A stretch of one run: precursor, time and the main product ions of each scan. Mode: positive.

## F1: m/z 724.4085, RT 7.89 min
```text
638.3436 <999>
637.3304 <254>
706.4674 <151>
659.3895 <84>
665.4708 <62>
664.4261 <56>
715.2468 <51>
648.6287 <49>
695.1334 <43>
443.2864 <43>
```

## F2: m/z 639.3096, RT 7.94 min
```text
583.2485 <999>
582.2455 <364>
527.1863 <309>
526.1838 <187>
639.3114 <154>
394.0895 <99>
395.0916 <72>
393.0866 <62>
```

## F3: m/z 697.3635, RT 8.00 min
```text
369.2088 <999>
325.2109 <854>
469.1018 <275>
507.3951 <255>
226.9933 <249>
542.0656 <243>
161.0969 <238>
679.3554 <236>
157.0085 <233>
536.4784 <220>
246.9256 <219>
236.0150 <207>
629.9075 <207>
167.0177 <201>
252.9451 <196>
153.0840 <191>
267.0294 <189>
```

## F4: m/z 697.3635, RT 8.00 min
```text
637.3456 <999>
639.4058 <964>
638.3994 <372>
369.2033 <245>
679.4526 <135>
325.3126 <128>
688.2145 <91>
621.5627 <77>
678.3273 <77>
435.2304 <70>
357.9528 <61>
437.4434 <60>
660.3256 <58>
659.0804 <56>
680.4819 <53>
594.3851 <50>
634.3658 <49>
296.3092 <48>
654.6628 <46>
665.6439 <46>
641.4840 <41>
```

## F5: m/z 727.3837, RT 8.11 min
```text
669.3306 <999>
613.2682 <868>
369.1824 <424>
670.3356 <283>
557.2061 <204>
614.2712 <159>
313.1198 <60>
610.3238 <49>
104.1064 <47>
```

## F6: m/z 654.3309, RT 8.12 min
```text
104.1068 <999>
475.2711 <864>
473.2599 <689>
637.2974 <635>
581.2411 <596>
525.1587 <593>
369.1812 <502>
270.8285 <449>
181.9943 <442>
609.4548 <405>
529.7830 <390>
375.1829 <384>
101.0618 <376>
90.0721 <373>
542.0529 <366>
528.9882 <349>
155.1419 <349>
403.8840 <347>
170.9299 <329>
```

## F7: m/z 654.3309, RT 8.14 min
```text
637.2933 <999>
435.3864 <79>
534.2411 <50>
598.3372 <46>
```

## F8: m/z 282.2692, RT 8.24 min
```text
264.2396 <999>
246.2355 <404>
265.2166 <54>
263.2814 <44>
```

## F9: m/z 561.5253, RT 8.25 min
```text
281.2410 <999>
282.1902 <590>
280.2720 <523>
543.4676 <194>
264.2263 <180>
542.4649 <93>
263.2598 <91>
265.1893 <69>
246.2563 <53>
525.4093 <52>
524.6508 <49>
544.3669 <42>
```

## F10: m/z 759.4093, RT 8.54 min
```text
401.2081 <999>
283.2629 <869>
701.3570 <412>
284.2662 <300>
184.0732 <153>
164.9205 <124>
245.0939 <114>
133.0857 <84>
639.4555 <80>
661.4360 <78>
677.4040 <57>
241.0622 <53>
371.1963 <48>
301.1564 <44>
```

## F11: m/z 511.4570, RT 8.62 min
```text
198.0890 <999>
104.1068 <268>
199.0928 <235>
314.2764 <109>
105.1101 <52>
313.2750 <44>
```

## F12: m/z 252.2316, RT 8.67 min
```text
234.2366 <999>
233.1645 <638>
194.0621 <280>
180.1328 <235>
235.2373 <225>
140.1833 <192>
224.2660 <168>
211.0482 <140>
220.2488 <131>
192.1532 <120>
177.1096 <118>
160.0208 <105>
182.0303 <92>
57.0575 <86>
206.2512 <70>
112.0904 <67>
195.1215 <63>
97.0844 <61>
135.0387 <55>
179.1675 <53>
196.1671 <51>
217.1214 <47>
229.1216 <47>
178.0729 <46>
```

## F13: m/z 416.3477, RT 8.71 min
```text
416.3528 <999>
327.9660 <163>
99.0436 <162>
119.0857 <161>
318.2094 <113>
120.0891 <105>
328.9641 <102>
283.2677 <91>
282.2791 <83>
345.9793 <79>
154.1222 <69>
270.2506 <55>
```

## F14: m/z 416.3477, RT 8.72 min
```text
398.4085 <999>
300.1830 <492>
397.3305 <372>
356.2788 <323>
283.2577 <258>
282.2860 <249>
375.1593 <241>
399.2928 <229>
381.2789 <220>
297.2616 <187>
380.2648 <140>
400.4165 <131>
345.2383 <128>
387.3408 <124>
328.0521 <116>
358.2207 <113>
388.2593 <104>
318.1725 <97>
327.2515 <95>
373.8087 <92>
357.3048 <87>
296.0831 <84>
371.2614 <79>
303.3004 <77>
360.2198 <77>
346.1258 <77>
257.2846 <70>
290.3112 <68>
```

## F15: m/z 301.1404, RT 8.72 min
```text
301.1416 <999>
245.0787 <11>
```

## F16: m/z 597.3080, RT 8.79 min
```text
579.4532 <999>
578.4895 <447>
404.3260 <142>
539.3885 <132>
543.4708 <131>
403.4451 <120>
341.2170 <118>
537.3837 <115>
340.2124 <108>
560.8861 <101>
455.2375 <95>
544.4265 <94>
507.5536 <91>
512.2235 <84>
536.4974 <84>
319.2488 <83>
580.5254 <83>
497.3716 <66>
317.2612 <51>
538.5321 <51>
425.4238 <50>
511.3010 <47>
316.3262 <46>
301.2976 <44>
541.2986 <43>
561.5526 <41>
219.1465 <40>
515.1934 <40>
```

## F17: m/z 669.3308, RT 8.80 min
```text
369.1825 <999>
613.2683 <963>
557.2064 <556>
669.3279 <397>
313.1199 <299>
181.0261 <184>
283.1093 <116>
245.0939 <77>
501.1436 <41>
```

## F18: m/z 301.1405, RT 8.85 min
```text
301.1418 <999>
245.0787 <12>
```

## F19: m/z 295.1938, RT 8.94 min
```text
277.1915 <999>
263.3134 <649>
278.2359 <460>
259.2863 <125>
249.2914 <95>
260.2180 <86>
171.1352 <78>
183.1637 <68>
178.9057 <66>
221.0568 <64>
235.2729 <63>
239.2815 <59>
253.2657 <44>
211.2103 <44>
```

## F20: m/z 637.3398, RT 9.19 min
```text
353.1879 <999>
581.2824 <974>
637.3417 <961>
525.2211 <248>
165.0312 <145>
297.1252 <124>
241.0626 <74>
```

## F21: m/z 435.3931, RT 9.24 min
```text
171.2138 <999>
418.4384 <640>
154.2020 <438>
417.7164 <66>
```

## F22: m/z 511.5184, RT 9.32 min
```text
494.4130 <999>
142.9506 <705>
493.2859 <632>
451.2958 <617>
256.3074 <606>
453.3958 <440>
421.5014 <406>
435.3776 <326>
437.1470 <302>
230.2201 <242>
427.2157 <208>
426.0154 <160>
429.3447 <125>
502.7767 <114>
466.4108 <93>
311.3395 <86>
184.0607 <80>
467.2067 <70>
475.2892 <55>
281.3181 <51>
468.0720 <51>
455.3874 <49>
438.2194 <47>
363.0051 <44>
340.2002 <43>
459.2674 <43>
```

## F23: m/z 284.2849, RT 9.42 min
```text
266.1896 <999>
248.2705 <590>
```

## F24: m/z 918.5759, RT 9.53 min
```text
638.3083 <999>
637.3051 <959>
282.2791 <171>
393.0857 <93>
525.1818 <66>
639.3126 <64>
265.2531 <62>
581.2399 <62>
283.2827 <59>
247.2428 <59>
526.1834 <54>
582.2455 <46>
```

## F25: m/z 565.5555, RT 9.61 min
```text
283.2928 <999>
282.2794 <520>
284.2774 <487>
```

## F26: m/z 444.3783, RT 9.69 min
```text
426.4053 <999>
427.4342 <944>
324.3133 <730>
384.2509 <519>
425.4651 <509>
310.2638 <490>
360.1420 <372>
328.7484 <325>
359.1387 <305>
398.8636 <275>
387.1526 <275>
408.2088 <270>
416.7016 <261>
217.2077 <227>
380.3816 <212>
257.3111 <198>
400.2438 <197>
265.0171 <193>
297.3538 <187>
180.1255 <150>
338.4050 <146>
293.2351 <141>
409.0982 <141>
285.3212 <132>
402.2188 <131>
386.3707 <128>
256.1063 <125>
301.3004 <117>
```

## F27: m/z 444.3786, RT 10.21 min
```text
324.3108 <999>
426.3545 <982>
325.3013 <761>
427.3065 <594>
384.2314 <510>
358.9190 <361>
362.9862 <315>
386.1376 <241>
399.9659 <224>
355.2561 <216>
285.2505 <191>
407.8722 <187>
310.3005 <186>
286.1946 <179>
425.3550 <168>
257.3171 <166>
359.8332 <165>
387.0514 <165>
311.3413 <163>
435.3008 <150>
409.1270 <147>
438.2849 <123>
194.2038 <118>
435.9082 <115>
415.4460 <108>
420.1937 <104>
327.2047 <102>
369.4219 <99>
```

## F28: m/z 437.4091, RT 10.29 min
```text
171.1275 <999>
154.1041 <577>
420.3771 <242>
419.3691 <102>
```

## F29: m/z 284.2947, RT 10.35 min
```text
266.2571 <999>
248.2389 <580>
267.2383 <567>
249.2324 <314>
247.2569 <61>
```

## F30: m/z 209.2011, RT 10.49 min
```text
149.0166 <999>
191.1452 <994>
167.0670 <534>
139.1339 <205>
182.2161 <180>
153.0875 <44>
```

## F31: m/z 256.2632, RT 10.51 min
```text
238.1737 <999>
239.2513 <525>
196.1179 <351>
196.9682 <258>
88.0833 <242>
172.0689 <170>
215.0780 <163>
221.0996 <134>
116.1380 <130>
198.1693 <123>
85.9575 <121>
140.1841 <70>
229.1628 <68>
102.1341 <53>
100.1090 <49>
171.1289 <49>
81.0608 <49>
160.1345 <41>
```

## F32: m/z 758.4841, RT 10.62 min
```text
184.0732 <999>
505.2329 <336>
281.0507 <235>
164.9215 <179>
341.0189 <154>
128.9534 <132>
415.0374 <128>
149.0449 <115>
283.2629 <103>
355.0719 <86>
359.0261 <85>
221.0853 <85>
299.0626 <80>
191.1444 <75>
429.0997 <64>
481.0946 <59>
335.6631 <59>
216.8521 <56>
487.2177 <56>
220.9776 <54>
262.0739 <53>
256.7737 <52>
196.8588 <51>
198.1037 <50>
```

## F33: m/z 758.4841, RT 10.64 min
```text
741.5234 <999>
505.3904 <978>
740.5291 <725>
673.1907 <539>
503.1957 <528>
281.0546 <494>
699.4803 <448>
698.3137 <387>
739.4287 <361>
184.0930 <354>
700.5483 <258>
429.2325 <254>
477.2725 <235>
675.8066 <215>
721.8541 <185>
673.9753 <177>
283.3275 <171>
637.5498 <166>
697.3459 <154>
660.5157 <139>
597.0690 <135>
639.4832 <125>
670.8509 <116>
677.1304 <114>
591.6088 <107>
539.3373 <107>
658.3234 <106>
714.3001 <105>
```

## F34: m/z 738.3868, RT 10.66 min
```text
548.2574 <999>
720.5062 <90>
677.7194 <81>
679.5775 <62>
719.5536 <60>
520.3231 <54>
652.6573 <50>
653.2843 <46>
680.3807 <45>
721.4402 <43>
```

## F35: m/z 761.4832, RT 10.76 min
```text
219.1339 <999>
688.2418 <143>
744.5183 <120>
203.1201 <75>
632.2808 <71>
743.8242 <64>
```

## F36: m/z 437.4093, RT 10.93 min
```text
171.1497 <999>
154.0902 <599>
420.3438 <254>
419.3810 <82>
```

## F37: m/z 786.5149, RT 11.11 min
```text
568.3886 <999>
350.0881 <491>
433.4380 <328>
701.3259 <301>
473.3947 <152>
726.5257 <136>
769.4767 <110>
728.7692 <107>
768.5614 <91>
219.1677 <89>
567.2704 <72>
704.7090 <71>
727.9883 <65>
730.6336 <56>
750.4957 <55>
477.3551 <53>
742.3475 <53>
485.2922 <48>
502.4921 <46>
748.3684 <46>
334.1926 <44>
293.2400 <42>
```

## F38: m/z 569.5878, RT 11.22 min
```text
285.2746 <999>
286.2807 <589>
284.2707 <553>
```

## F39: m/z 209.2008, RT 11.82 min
```text
149.0493 <999>
191.0256 <866>
167.0410 <469>
182.1902 <167>
139.1814 <70>
```

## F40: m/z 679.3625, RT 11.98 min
```text
621.3961 <999>
662.6000 <454>
619.2714 <324>
661.5592 <280>
560.5307 <125>
620.5581 <117>
663.4610 <111>
670.4327 <94>
594.8634 <92>
597.6109 <91>
594.1176 <85>
487.1542 <79>
548.2165 <66>
559.3395 <65>
262.7826 <64>
590.6432 <59>
413.3028 <59>
623.1505 <56>
639.4731 <54>
508.3068 <54>
617.4333 <47>
327.7753 <46>
595.4839 <44>
677.5186 <44>
589.5861 <43>
640.9660 <42>
399.2143 <41>
```

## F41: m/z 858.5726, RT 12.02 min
```text
798.3508 <999>
840.6625 <781>
643.2939 <752>
841.6449 <572>
644.3301 <459>
799.2480 <416>
773.0127 <411>
640.3466 <403>
816.9857 <364>
802.5898 <357>
839.9760 <334>
801.2515 <329>
800.3257 <326>
758.3109 <309>
822.2849 <305>
526.4462 <213>
339.3080 <213>
237.9559 <178>
850.6192 <158>
709.8721 <142>
700.8893 <138>
814.4265 <137>
538.4066 <137>
774.0649 <133>
777.3376 <108>
715.3366 <101>
639.4908 <95>
441.4743 <89>
```

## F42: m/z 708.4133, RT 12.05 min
```text
622.3250 <999>
621.5372 <595>
690.6405 <101>
691.6792 <99>
626.4217 <56>
647.5200 <55>
670.4835 <52>
584.4067 <52>
625.5044 <49>
678.2697 <47>
565.3808 <40>
```

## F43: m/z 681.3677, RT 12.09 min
```text
622.2986 <999>
621.2634 <344>
625.2393 <179>
639.2499 <93>
663.3971 <57>
500.5267 <52>
262.2391 <49>
```

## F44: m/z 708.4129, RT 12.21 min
```text
622.3360 <999>
623.3163 <543>
621.1470 <529>
649.1368 <231>
648.4218 <227>
690.5615 <217>
597.1158 <143>
671.2739 <127>
593.2838 <126>
650.6773 <123>
689.6285 <120>
598.6603 <109>
650.0372 <107>
518.6057 <91>
691.3289 <90>
477.7885 <85>
645.9052 <83>
280.1602 <80>
636.2570 <74>
529.1260 <71>
369.4393 <66>
663.9479 <62>
588.4302 <60>
323.1767 <58>
491.6691 <51>
487.3751 <51>
647.5243 <47>
607.3188 <46>
```

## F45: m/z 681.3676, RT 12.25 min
```text
500.5075 <999>
623.4076 <854>
622.4003 <844>
621.3774 <814>
663.4557 <807>
673.0111 <522>
262.2568 <515>
518.6573 <482>
618.5999 <282>
595.8206 <250>
433.4676 <242>
596.5784 <239>
599.3092 <237>
664.4090 <225>
607.3402 <169>
620.7288 <158>
637.3462 <151>
662.6264 <149>
519.5380 <136>
619.2421 <129>
617.4630 <128>
263.2882 <124>
625.0679 <113>
549.3436 <104>
590.9583 <102>
489.6972 <101>
565.3872 <101>
561.3099 <99>
```

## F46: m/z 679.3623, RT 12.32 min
```text
662.5269 <999>
661.4657 <384>
619.3935 <177>
594.1533 <135>
635.1268 <96>
617.2051 <87>
621.5185 <87>
620.7405 <82>
618.7012 <70>
643.3260 <60>
597.3031 <56>
506.9843 <47>
616.2050 <41>
641.3965 <40>
```

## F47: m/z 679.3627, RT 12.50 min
```text
662.5004 <999>
661.5220 <430>
621.5056 <304>
619.6485 <243>
620.8029 <190>
594.1217 <138>
596.8171 <86>
421.2242 <77>
643.4174 <72>
616.3785 <62>
648.5421 <59>
618.9625 <57>
660.8134 <56>
435.4411 <55>
563.4073 <48>
597.4507 <46>
635.0011 <44>
513.1549 <43>
295.1289 <41>
581.2940 <40>
```

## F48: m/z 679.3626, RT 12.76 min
```text
661.4718 <999>
662.5312 <529>
619.3560 <135>
621.4913 <102>
620.5758 <81>
593.7031 <67>
295.2026 <62>
```

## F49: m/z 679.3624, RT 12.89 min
```text
661.4843 <999>
662.5212 <840>
619.5192 <212>
621.5439 <148>
593.8338 <112>
594.6528 <103>
620.7276 <96>
660.5829 <68>
634.7946 <52>
295.2417 <47>
618.4324 <45>
643.6184 <40>
```

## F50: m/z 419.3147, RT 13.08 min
```text
275.0119 <999>
127.0742 <861>
293.1161 <347>
85.1053 <293>
71.0677 <111>
148.9629 <82>
261.0441 <80>
401.2919 <60>
141.1610 <56>
289.0661 <56>
```

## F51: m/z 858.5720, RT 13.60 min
```text
798.4095 <999>
773.3804 <729>
800.3959 <660>
840.2504 <588>
776.3862 <549>
841.0970 <361>
738.8660 <336>
836.0294 <330>
770.6492 <317>
774.3333 <287>
715.5312 <284>
844.6409 <252>
815.9211 <245>
649.5508 <229>
841.9269 <221>
829.3572 <180>
823.2740 <178>
740.5653 <177>
802.5605 <171>
822.5413 <170>
539.1705 <165>
763.4679 <160>
760.6183 <159>
397.3208 <158>
846.3817 <155>
547.3308 <144>
509.0254 <130>
812.4071 <124>
```

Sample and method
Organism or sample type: Homo sapiens
Sample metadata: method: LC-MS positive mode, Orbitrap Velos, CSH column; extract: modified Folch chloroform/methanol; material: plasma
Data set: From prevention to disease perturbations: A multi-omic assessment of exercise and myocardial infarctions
